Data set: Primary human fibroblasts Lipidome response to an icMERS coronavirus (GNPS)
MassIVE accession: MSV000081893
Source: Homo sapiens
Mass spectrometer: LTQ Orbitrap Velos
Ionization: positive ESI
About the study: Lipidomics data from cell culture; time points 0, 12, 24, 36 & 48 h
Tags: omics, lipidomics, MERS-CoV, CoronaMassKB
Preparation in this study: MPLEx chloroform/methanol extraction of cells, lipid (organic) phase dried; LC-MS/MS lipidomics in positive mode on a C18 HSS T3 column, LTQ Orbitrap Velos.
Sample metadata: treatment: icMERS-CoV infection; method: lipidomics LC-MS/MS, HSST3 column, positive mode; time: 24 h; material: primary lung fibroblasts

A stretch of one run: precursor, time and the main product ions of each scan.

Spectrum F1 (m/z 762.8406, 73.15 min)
184.0727; 100.0
762.8420; 75.5
185.0762; 11.1
300.3247; 7.8
356.3869; 5.1
506.5647; 4.2

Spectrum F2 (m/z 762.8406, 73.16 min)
745.9551; 100.0
744.9464; 86.5
184.0400; 69.1
577.7592; 16.6
608.8367; 13.7
506.5287; 12.7
730.9613; 11.4
185.0893; 10.4
717.0328; 9.5
524.6823; 9.0
507.3201; 7.9
727.9563; 7.8
590.7640; 6.1
702.9309; 6.1
726.8708; 5.6
704.9032; 5.6
729.0015; 5.5
282.1754; 5.5
186.1445; 5.2
505.3867; 5.0
690.9286; 4.6
621.7986; 4.5

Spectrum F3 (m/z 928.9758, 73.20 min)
913.1136; 100.0
912.1338; 94.0
894.1675; 14.7
895.1196; 12.8
898.1813; 11.0
911.2836; 11.0
870.0018; 9.1
872.1112; 6.1
897.2043; 5.2
858.1313; 4.8
628.7595; 4.8
608.8658; 4.7
874.2070; 4.6
902.2743; 4.1

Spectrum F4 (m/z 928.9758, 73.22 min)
912.0566; 100.0
911.1206; 79.2
894.0723; 17.1
897.1271; 15.1
910.2374; 11.2
873.0612; 8.2
892.9890; 7.2
607.7607; 5.4
627.7672; 5.3
629.8246; 5.1
896.2495; 4.9
605.7892; 4.5
912.8176; 4.4
869.0830; 4.2

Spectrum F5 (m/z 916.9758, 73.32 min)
881.9995; 100.0
899.1250; 24.6
900.0634; 24.5
864.1034; 8.4
898.4608; 4.2

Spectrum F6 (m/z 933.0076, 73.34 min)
916.0735; 100.0
898.1113; 58.5
605.6147; 52.9
915.1193; 48.8
633.6866; 42.0
577.5925; 27.8
659.7567; 26.5
631.6071; 19.8
687.8138; 16.9
880.1626; 12.0
603.6967; 10.3
661.8141; 8.4
914.1373; 7.3
897.1658; 5.7
635.7896; 4.2

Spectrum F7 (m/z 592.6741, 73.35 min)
592.6731; 100.0
310.3101; 0.6

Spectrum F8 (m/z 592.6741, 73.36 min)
592.8696; 100.0
592.2075; 37.1

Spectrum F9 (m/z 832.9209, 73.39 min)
816.0461; 100.0
815.1101; 70.6
814.4890; 9.5
590.8085; 8.7
576.7815; 8.7
798.0198; 8.0
520.8140; 7.4
355.0988; 6.7

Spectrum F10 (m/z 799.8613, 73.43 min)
782.0111; 100.0
547.6764; 14.4
687.8311; 13.3
589.7589; 13.2
519.6005; 12.4
673.8702; 11.8
715.9220; 11.4
659.8813; 11.1
631.8751; 10.0
729.9393; 9.3
645.8685; 8.5
743.9498; 7.9
561.8453; 7.5
603.6875; 7.4
782.9194; 6.5
617.8459; 6.3
701.9166; 6.3
477.6884; 6.1
533.6519; 5.9
559.8361; 5.1
668.9110; 4.9
655.8925; 4.3

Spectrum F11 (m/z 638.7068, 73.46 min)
619.9770; 100.0
620.9100; 9.3

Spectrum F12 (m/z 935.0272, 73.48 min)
917.1301; 100.0
900.1033; 10.9
899.1437; 9.5
918.0797; 7.9
661.7748; 5.1
633.6950; 4.5

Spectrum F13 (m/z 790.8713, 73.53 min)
774.0037; 100.0
773.1678; 48.3
592.7972; 26.1
605.6613; 19.0
772.3940; 13.7
534.7592; 10.4
730.8361; 5.1

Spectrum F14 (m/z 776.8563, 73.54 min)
776.8566; 100.0
300.3252; 33.3
272.2939; 16.7
296.3302; 8.1
184.0728; 4.7
758.8458; 4.2
268.2993; 4.2
356.3877; 3.7
282.3146; 3.4
216.2312; 1.6
97.1009; 1.5
254.2835; 1.4

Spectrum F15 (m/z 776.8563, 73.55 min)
759.9366; 100.0
758.9952; 32.8
300.3274; 22.0
272.3040; 9.0
356.4421; 4.2

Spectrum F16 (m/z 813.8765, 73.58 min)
795.9677; 100.0
757.9742; 16.1
184.0522; 15.3
729.9677; 14.2
715.8240; 14.0
743.9385; 13.6
547.6874; 11.8
561.7140; 11.8
631.8236; 10.7
589.7118; 10.5
701.8579; 10.2
673.8474; 10.1
603.7638; 9.7
687.9413; 9.5
519.6188; 9.0
617.7365; 9.0
533.7195; 8.8
659.8358; 8.6
505.5984; 8.6
575.7305; 8.1
491.6595; 7.9
449.5331; 7.7

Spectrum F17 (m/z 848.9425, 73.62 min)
848.9412; 100.0
591.6627; 11.3
829.9288; 7.6
535.5995; 6.1
592.6660; 4.4
830.9325; 4.4
590.6597; 4.1
534.5967; 2.5
536.6033; 1.9
595.6563; 1.0
563.6311; 0.8
577.6470; 0.8
847.3973; 0.8
847.3198; 0.8

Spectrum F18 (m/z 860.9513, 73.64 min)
844.0886; 100.0
843.4794; 61.7
842.4907; 18.0
650.9451; 6.7
826.1292; 5.4
577.6998; 4.2

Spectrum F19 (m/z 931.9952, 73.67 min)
914.0060; 100.0
123.1167; 80.0
217.1205; 75.8
356.3870; 73.8
111.1162; 67.8
870.9216; 55.4
184.0716; 53.9
155.1174; 53.8
109.1007; 49.3
106.8914; 44.4
505.7114; 43.1
514.3709; 43.0
603.6553; 42.3
793.7552; 38.5
163.1486; 38.4
207.0574; 35.1
575.4563; 34.9
628.0372; 34.7
330.3490; 34.0
268.2925; 33.9
176.1222; 33.2

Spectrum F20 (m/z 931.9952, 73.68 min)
915.1237; 100.0
914.2390; 29.6
897.1434; 26.8
913.4165; 5.6
879.1571; 4.3
896.1224; 4.2
604.7556; 4.1

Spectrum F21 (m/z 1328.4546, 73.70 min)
665.7343; 100.0
666.7373; 48.9
664.7302; 48.2

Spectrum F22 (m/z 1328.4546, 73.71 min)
665.9127; 100.0
664.9637; 50.1
666.8456; 45.4

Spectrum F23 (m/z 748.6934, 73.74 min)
184.0726; 100.0
385.2721; 4.4

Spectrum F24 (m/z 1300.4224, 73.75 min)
665.7343; 100.0
636.6991; 97.7
664.7303; 94.1
637.7034; 89.5
352.3926; 43.7
353.3959; 16.3
324.3614; 14.1
647.7239; 10.5
618.6885; 8.1
646.7192; 7.6
619.6909; 6.8
325.3649; 5.3
356.3868; 5.2

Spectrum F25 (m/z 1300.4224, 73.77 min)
665.8781; 100.0
664.9028; 97.5
636.8579; 91.3
637.8243; 86.4

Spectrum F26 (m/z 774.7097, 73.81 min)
184.0727; 100.0
492.5479; 5.6

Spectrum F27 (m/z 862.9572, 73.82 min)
862.9695; 100.0
184.0728; 11.2
171.1120; 8.6
844.9352; 4.5
203.1383; 4.2
843.9493; 4.0
356.3885; 3.2
311.2966; 3.1
322.9685; 2.6
124.1118; 2.6
335.1150; 2.4
282.3160; 2.4
235.0286; 2.3
642.1148; 2.2
203.1609; 2.2
624.8160; 2.2
273.1197; 2.1
690.2043; 2.0
262.8461; 2.0
607.9809; 2.0

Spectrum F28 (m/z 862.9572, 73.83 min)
846.0529; 100.0
845.1748; 41.6
844.2407; 15.3

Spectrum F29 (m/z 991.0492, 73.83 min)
689.6375; 100.0
717.6727; 94.3
109.1002; 67.7
691.6575; 61.7
115.0751; 60.8
123.1161; 51.5
95.0847; 48.1
97.1004; 46.3
121.1003; 46.0
577.5219; 41.6
117.9458; 38.5
106.8934; 38.2
118.0313; 37.9
756.9435; 37.7
887.2060; 35.4
380.1592; 35.4
381.4245; 34.4
602.1980; 34.4
634.8574; 32.2
111.1172; 30.9

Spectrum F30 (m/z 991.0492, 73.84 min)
689.7710; 100.0
717.8306; 65.3
691.7931; 61.9
579.6184; 56.2
577.6242; 40.0
605.6675; 38.2
974.1732; 17.8
973.2620; 15.1
661.7574; 8.7
663.8583; 7.5
690.9049; 5.4
703.8541; 4.7
607.7831; 4.2
